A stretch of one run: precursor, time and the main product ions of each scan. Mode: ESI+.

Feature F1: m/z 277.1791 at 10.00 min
strong (>30%): 221.117 165.054 147.044
medium (5-30%): 277.179 259.169 203.106

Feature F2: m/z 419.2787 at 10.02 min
strong (>30%): 419.282 209.117
medium (5-30%): 321.169 199.112 189.127 181.122 177.091 161.096 149.096 145.101 137.096 135.117 135.080 133.101 131.085 123.116 121.101 119.086 113.059 109.101 109.065 107.085 105.070 95.085 95.049 93.070 85.065 81.070
weak (<5%): 187.112 173.096 169.100 165.091 157.101 147.117 143.085 79.054

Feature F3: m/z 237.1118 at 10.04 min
strong (>30%): 237.111 209.117 181.049 153.054 111.044
medium (5-30%): 219.101 195.101 191.106 181.122 163.112 163.039 149.096 135.044 125.059 125.023 111.080 107.085 83.049
weak (<5%): 219.137 177.127 177.091 159.116 153.091 145.101 139.039 135.117 135.081 121.101 109.101 109.028 107.049 97.065 95.085 93.070 83.085 81.070

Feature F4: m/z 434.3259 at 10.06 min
strong (>30%): 434.327 112.112
medium (5-30%): 416.316
weak (<5%): 398.306 177.164 177.127 155.107 147.117 135.116 135.080 133.101 109.101 107.085 95.085 93.070 85.065

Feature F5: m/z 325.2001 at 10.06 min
strong (>30%): 237.112 209.117
medium (5-30%): 293.174 269.137 191.106 181.049 153.054 111.044
weak (<5%): 325.200 251.127 219.101 181.122 115.039

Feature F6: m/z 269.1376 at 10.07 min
strong (>30%): 237.112 209.117
medium (5-30%): 191.106 181.122 181.049 153.054 115.039 111.044
weak (<5%): 269.135 251.125 219.101 213.111 163.111 135.044 125.059

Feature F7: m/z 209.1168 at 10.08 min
strong (>30%): 209.117 191.106
medium (5-30%): 181.122 163.111 153.054 149.096 145.101 135.080 135.044 125.060 121.101 111.044 109.028 107.086 107.049 97.065 93.070 83.049
weak (<5%): 193.086 191.143 173.132 165.091 153.091 135.117 133.101 131.085 119.085 117.070 111.080 109.101 105.070 95.085 91.054 84.960 81.070 79.054

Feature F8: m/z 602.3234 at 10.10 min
strong (>30%): 602.320 584.312 208.089
medium (5-30%): 566.298 194.118 149.096 133.088 132.080 109.101 104.107 97.065 93.070 82.065 80.050
weak (<5%): 567.336 456.272 217.122 176.107 173.096 167.050 161.095 159.117 155.084 145.101 139.075 132.101 131.085 129.069 121.101 121.064 107.086 105.069 95.049 94.065 83.049 81.070

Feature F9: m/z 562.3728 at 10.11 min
strong (>30%): 562.373 104.107
medium (5-30%): 178.107 132.102
weak (<5%): 86.096

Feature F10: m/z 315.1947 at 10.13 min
strong (>30%): 315.194 297.184 229.195 187.111
medium (5-30%): 269.190 255.174 241.123 227.143 223.112 213.128 209.132 199.112 197.132 195.116 185.132 185.096 173.132 173.096 171.117 161.096 159.117 157.101 147.080 145.101 143.085 135.080 133.101 131.085 121.101 119.085 109.101 107.086 105.070 95.085 93.070 81.070

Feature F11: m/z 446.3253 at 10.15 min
strong (>30%): 446.326 428.316 98.096
medium (5-30%): 431.097 410.307 228.159 223.169 210.149 121.101 115.039 97.065 93.070
weak (<5%): 416.073 236.150 205.158 171.117 167.143 163.112 159.117 157.101 150.128 149.133 149.096 148.112 147.117 145.101 137.096 133.101 119.086 109.101 109.065 107.085 105.070 95.085 83.049 81.070

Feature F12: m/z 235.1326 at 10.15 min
strong (>30%): 235.132 217.122
medium (5-30%): 217.155 203.143 203.106 189.163 189.127 179.106 179.070 175.148 175.111 175.075 165.091 161.132 161.096 159.116 157.101 151.075 147.116 147.081 137.096 135.116 135.080 133.101 133.064 123.080 121.101 119.085 109.101 109.064 107.086 105.070 95.085 93.070 91.054 81.070

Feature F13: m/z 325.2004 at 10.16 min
strong (>30%): 237.112 209.117
medium (5-30%): 293.175 269.138 191.106 181.050 153.054 115.039 111.044
weak (<5%): 251.125 219.101 181.122 149.096 107.086 95.085

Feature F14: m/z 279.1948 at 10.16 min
strong (>30%): 279.195 247.168 247.132 219.174 149.023 107.086 95.085
medium (5-30%): 261.221 261.185 229.158 219.138 205.158 205.122 201.163 191.106 187.112 173.132 163.112 159.117 151.112 149.096 147.117 145.101 135.117 135.080 133.101 131.085 123.117 121.101 119.085 111.080 109.101 109.065 105.070 93.070 81.070

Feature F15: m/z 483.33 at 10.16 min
strong (>30%): 311.257
medium (5-30%): 465.321 447.301 429.299 175.148 173.132 161.132 159.117 149.132 147.117 145.101 143.070 135.117 133.101 131.085 125.060 121.101 119.085 111.117 109.101 107.085 105.070 97.101 97.065 95.085 93.070 83.086 83.049 81.070 79.054
weak (<5%): 411.289 189.163 187.148 163.111 155.010 95.049

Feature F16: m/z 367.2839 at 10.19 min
strong (>30%): 301.252 119.085 95.085 85.101
medium (5-30%): 352.182 331.263 313.252 254.183 237.111 222.157 201.163 199.148 187.148 185.132 175.148 173.132 171.117 161.132 159.116 157.101 147.117 147.080 145.101 137.096 135.117 133.101 131.085 123.080 121.101 109.101 107.085 105.070 95.049 93.070 85.065 81.070

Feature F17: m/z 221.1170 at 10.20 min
strong (>30%): 221.117 165.054 137.059
medium (5-30%): 203.143 203.106 193.122 179.106 175.148 175.112 165.091 161.132 161.096 151.111 147.117 147.080 137.096 133.101 125.059 121.101 119.085 109.101 109.065 107.085 105.070 95.085 93.070 81.070
weak (<5%): 189.126 185.133 163.074 156.969 151.075 135.080 123.117 111.080 95.049

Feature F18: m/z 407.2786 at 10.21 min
strong (>30%): 193.158 109.101 95.049 83.049
medium (5-30%): 389.269 321.205 229.122 211.111 205.122 201.127 195.138 187.111 177.163 177.127 163.112 159.117 155.070 151.112 147.080 145.101 137.060 135.117 133.101 133.064 123.117 121.101 121.065 119.085 109.065 107.085 105.070 97.065 95.085 93.070 85.065 81.070

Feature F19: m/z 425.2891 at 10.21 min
strong (>30%): 389.268 321.205 193.158 155.070 109.101 95.049 83.049
medium (5-30%): 407.280 303.195 265.143 229.122 211.112 205.122 201.127 195.138 187.111 177.127 159.117 151.112 147.080 145.101 139.075 137.059 135.117 133.101 133.065 123.117 121.101 119.085 109.065 107.085 105.070 95.085 93.070 85.065 81.070

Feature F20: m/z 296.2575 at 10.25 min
strong (>30%): 279.231 183.138 141.127 121.101 81.070
medium (5-30%): 296.258 261.221 251.236 243.211 233.226 181.159 169.158 156.138 153.127 149.132 149.096 139.112 137.132 135.117 123.117 123.080 119.085 109.101 107.085 105.070 97.101 97.065 95.085 93.070 83.086 79.054
weak (<5%): 195.174 145.101 133.101 111.080 83.049

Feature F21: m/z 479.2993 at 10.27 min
strong (>30%): 479.302 193.158 145.101 109.101 83.049
medium (5-30%): 461.290 447.270 393.227 303.195 285.184 247.132 229.122 211.112 205.122 201.127 187.111 159.117 151.112 151.075 147.080 145.065 135.116 135.080 133.101 133.065 123.117 121.101 119.085 109.065 107.085 105.070 95.085 95.049 93.070 85.065 81.070

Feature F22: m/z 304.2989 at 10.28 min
strong (>30%): 304.299
medium (5-30%): 212.237 91.054 80.050
weak (<5%): 113.059

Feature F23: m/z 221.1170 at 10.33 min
strong (>30%): 221.117 179.106 165.054 161.096
medium (5-30%): 203.106 175.111 137.059
weak (<5%): 193.122 133.101 105.070

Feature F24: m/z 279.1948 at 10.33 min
strong (>30%): 247.169
medium (5-30%): 279.195 223.122 222.120 219.174 205.122 204.109 201.163 191.106 163.101 162.099 161.096 159.117 149.023 147.117 145.101 135.117 133.101 131.086 121.101 119.085 111.080 109.101 107.085 105.070 81.070
weak (<5%): 261.220 247.131 205.111 175.112 173.133 167.060 166.058 149.096 109.065 95.085

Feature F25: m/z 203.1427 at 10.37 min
strong (>30%): 203.143 185.132
medium (5-30%): 170.109 157.101
weak (<5%): 175.112 161.132 161.096 159.117 156.093 155.085 145.101 143.085 119.085

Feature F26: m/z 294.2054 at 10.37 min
strong (>30%): 221.117 203.106 161.096
medium (5-30%): 179.106 175.111 165.054
weak (<5%): 277.179

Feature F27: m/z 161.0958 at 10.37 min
strong (>30%): 161.096
medium (5-30%): 146.072 133.101 119.085 105.070 91.054
weak (<5%): 145.064 143.085 133.065 131.085 128.062 121.064 118.078 117.069 115.054 107.085 93.070 79.054

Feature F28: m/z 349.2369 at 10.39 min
strong (>30%): 349.235 331.228 291.228 225.112 207.101 189.091 161.096 145.101 135.117 133.101 129.054 123.117 119.085 111.044 109.101 107.086 95.085 95.049 93.070 81.070
medium (5-30%): 173.133 171.116 159.117 157.101 151.112 149.096 147.080 147.065 143.085 135.080 131.085 121.101 105.070 101.059 85.065 83.049

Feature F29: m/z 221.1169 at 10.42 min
strong (>30%): 221.117 179.106 165.054 161.096
medium (5-30%): 203.106 175.111 137.060 133.101 123.117
weak (<5%): 203.179 193.122 189.091 147.116 137.132 121.101 119.085 109.101 107.085 105.070 97.065 95.085 83.085 83.049 81.070

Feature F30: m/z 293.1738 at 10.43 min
strong (>30%): 293.174 237.112 209.117 181.049
medium (5-30%): 251.127 219.101 195.101 191.106 153.054 111.044
weak (<5%): 181.122 173.096 163.111 163.039 149.096 135.044 125.059 107.085

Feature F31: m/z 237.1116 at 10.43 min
strong (>30%): 237.111 209.117 181.049 153.054 111.044
medium (5-30%): 219.137 219.101 196.178 195.101 191.106 181.123 177.091 163.038 149.096 145.101 139.039 135.117 135.080 135.044 125.060 125.023 121.101 111.080 109.101 107.085 95.085 83.049
weak (<5%): 191.143 177.128 159.117 153.091 124.052 97.065 93.070 85.028 81.070

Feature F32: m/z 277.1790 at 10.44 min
strong (>30%): 277.179 235.169
medium (5-30%): 236.172 221.117 203.106 179.106 175.112 165.055 161.096
weak (<5%): 219.138 177.127 163.075 159.116 133.101 81.070

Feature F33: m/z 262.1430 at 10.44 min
strong (>30%): 262.143 221.117
medium (5-30%): 221.189 179.106 165.054
weak (<5%): 247.119 203.106 161.096 137.059 123.116

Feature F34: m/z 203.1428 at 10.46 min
strong (>30%): 203.143
medium (5-30%): 185.132 170.109 161.096 157.101
weak (<5%): 185.096 175.148 175.111 161.132 160.088 159.117 156.093 155.085 147.117 147.080 145.101 143.085 142.077 133.101 131.085 119.085 107.086 105.070 95.085

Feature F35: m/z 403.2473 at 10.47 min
strong (>30%): 169.086 161.132 133.101 95.085
medium (5-30%): 403.245 385.236 229.158 213.111 195.101 177.091 167.106 159.117 159.081 157.101 151.075 149.096 147.080 137.096 135.080 131.085 125.060 123.080 121.101 121.064 119.085 117.070 109.101 109.065 107.085 107.049 105.070 95.049 93.070 91.054 81.070 79.054

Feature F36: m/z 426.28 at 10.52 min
strong (>30%): 293.174 237.112 209.117
medium (5-30%): 409.257 191.106 181.049
weak (<5%): 426.274 385.210 353.195 345.206 313.179 295.169 265.179 219.101 205.121 181.122 173.096 153.054 145.101 135.080 119.085 111.044 109.101 95.085 93.070 81.070

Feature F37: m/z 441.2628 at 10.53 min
strong (>30%): 441.263 299.200 218.130 133.101 121.101 119.086 109.101 109.065 107.086 105.070 95.085 93.070 81.070
medium (5-30%): 217.122 191.106 181.122 175.112 173.096 171.116 163.111 161.096 159.117 157.101 149.096 147.117 147.080 145.101 143.085 135.080 131.085 125.096 123.117 123.080 121.065 97.065 83.085

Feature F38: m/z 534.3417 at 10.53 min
strong (>30%): 517.315 443.314 389.232 305.174 225.148
medium (5-30%): 499.306 471.310 453.299 447.347 443.243 433.259 415.247 397.237 387.253 369.241 361.237 359.185 341.174 333.169 313.178 265.143 229.159 219.174 191.107 181.122 179.106 173.096 163.112 163.075 153.091 139.111 137.096 135.080 121.101 95.085 83.085

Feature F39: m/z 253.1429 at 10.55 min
strong (>30%): 221.117 193.122
medium (5-30%): 253.141 211.148 169.101 165.054 147.117 137.059 133.101 109.101 95.085 83.086 81.070
weak (<5%): 235.206 235.132 209.132 195.174 195.116 175.112 171.116 165.127 157.101 151.111 137.096 135.080 123.116 123.080 121.101 119.085 115.039 109.064 107.085 105.070 97.101 93.070

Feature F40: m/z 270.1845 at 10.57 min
strong (>30%): 270.185 242.190
medium (5-30%): 214.159 200.143 184.112 172.112
